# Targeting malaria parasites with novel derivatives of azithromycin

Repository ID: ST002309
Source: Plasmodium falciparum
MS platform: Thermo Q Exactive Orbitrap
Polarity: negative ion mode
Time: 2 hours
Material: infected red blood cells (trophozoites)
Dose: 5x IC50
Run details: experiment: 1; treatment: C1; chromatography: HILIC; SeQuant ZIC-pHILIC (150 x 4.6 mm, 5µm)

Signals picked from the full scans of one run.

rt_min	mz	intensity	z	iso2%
9.12	979.345	5.7e4	-	-
9.14	348.888	1.5e5	-	-
9.14	939.705	8.3e4	-	-
9.14	508.837	5.5e4	-	-
9.14	206.970	5.1e4	-	-
9.14	417.976	3.5e4	-	-
9.15	654.788	2.4e5	-	-
9.15	966.011	1.0e5	-	-
9.15	168.962	7.5e4	-	-
9.15	746.755	6.6e4	-	-
9.15	272.019	5.1e4	-	-
9.17	154.037	6.6e4	-	-
9.17	633.299	5.7e4	-	-
9.19	845.227	6.2e4	-	-
9.19	1049.986	5.4e4	-	-
9.19	294.870	5.3e4	-	-
9.20	100.975	9.4e4	-	-
9.20	122.951	9.2e4	-	-
9.20	719.263	8.6e4	-	-
9.20	560.316	7.4e4	-	-
9.20	1142.620	7.4e4	-	-
9.20	188.962	6.7e4	-	-
9.20	195.075	5.4e4	-	-
9.22	855.726	9.2e4	-	-
9.22	171.067	5.4e4	-	-
9.23	707.770	1.3e5	-	-
9.23	825.227	8.3e4	-	-
9.23	739.262	8.1e4	-	-
9.23	296.137	7.7e4	-	-
9.23	944.021	7.1e4	-	-
9.23	275.113	6.2e4	-	-
9.23	842.760	5.8e4	-	-
9.25	1036.654	2.9e5	-	-
9.25	732.093	1.8e5	-	-
9.25	683.772	7.7e4	-	-
9.25	398.204	6.4e4	-	-
9.27	791.742	2.8e5	-	-
9.27	877.707	2.5e5	-	-
9.27	696.776	2.0e5	-	-
9.27	526.836	2.0e5	-	-
9.27	368.384	1.7e5	-	-
9.27	789.403	1.7e5	-	-
9.27	601.806	1.7e5	-	-
9.27	950.689	1.6e5	-	-
9.27	537.833	1.6e5	-	-
9.27	613.298	1.2e5	-	-
9.27	719.764	1.1e5	-	-
9.27	800.769	9.8e4	-	-
9.27	739.432	6.2e4	-	-
9.27	328.045	5.1e4	-	-
9.27	506.794	3.7e4	-	-
9.28	780.760	1.1e5	-	-
9.28	254.134	5.3e4	-	-
9.30	760.751	1.1e5	-	-
9.30	686.280	9.5e4	2	-
9.30	716.789	9.4e4	-	-
9.30	417.976	5.9e4	-	-
9.30	171.139	5.6e4	-	-
9.31	314.900	2.7e5	-	-
9.31	652.816	1.0e5	-	-
9.31	504.860	6.9e4	-	-
9.31	342.187	5.8e4	-	-
9.31	725.327	5.6e4	-	-
9.33	802.741	2.3e5	-	-
9.33	683.440	2.1e5	-	-
9.33	122.958	8.1e4	-	-
9.33	100.979	7.9e4	-	-
9.35	453.850	1.9e5	-	-
9.35	864.736	8.2e4	-	-
9.35	557.293	3.5e4	-	-
9.36	767.415	1.2e5	-	-
9.36	188.968	1.1e5	-	-
9.36	188.906	8.9e4	-	-
9.36	228.970	7.9e4	-	-
9.36	167.058	7.2e4	-	-
9.38	526.836	2.2e5	-	-
9.38	705.797	9.8e4	-	-
9.38	825.227	8.0e4	-	-
9.38	972.681	7.6e4	-	-
9.38	898.210	6.5e4	-	-
9.38	1142.618	6.3e4	-	-
9.38	789.782	3.6e4	-	-
9.38	150.963	3.4e4	-	-
9.39	897.707	2.5e5	-	-
9.39	694.807	1.5e5	-	-
9.39	652.819	1.1e5	-	-
9.39	931.692	1.0e5	-	-
9.39	769.769	1.0e5	-	-
9.39	727.779	7.4e4	-	-
9.39	524.869	7.0e4	-	-
9.39	188.916	6.7e4	-	-
9.41	789.405	1.7e5	-	-
9.41	886.726	1.0e5	-	-
9.42	140.984	6.5e4	-	-
9.44	568.833	2.0e5	-	-
9.44	203.104	1.7e5	-	-
9.44	303.909	1.3e5	-	-
9.44	421.221	1.2e5	-	-
9.44	557.842	1.0e5	-	-
9.46	368.884	1.3e5	-	-
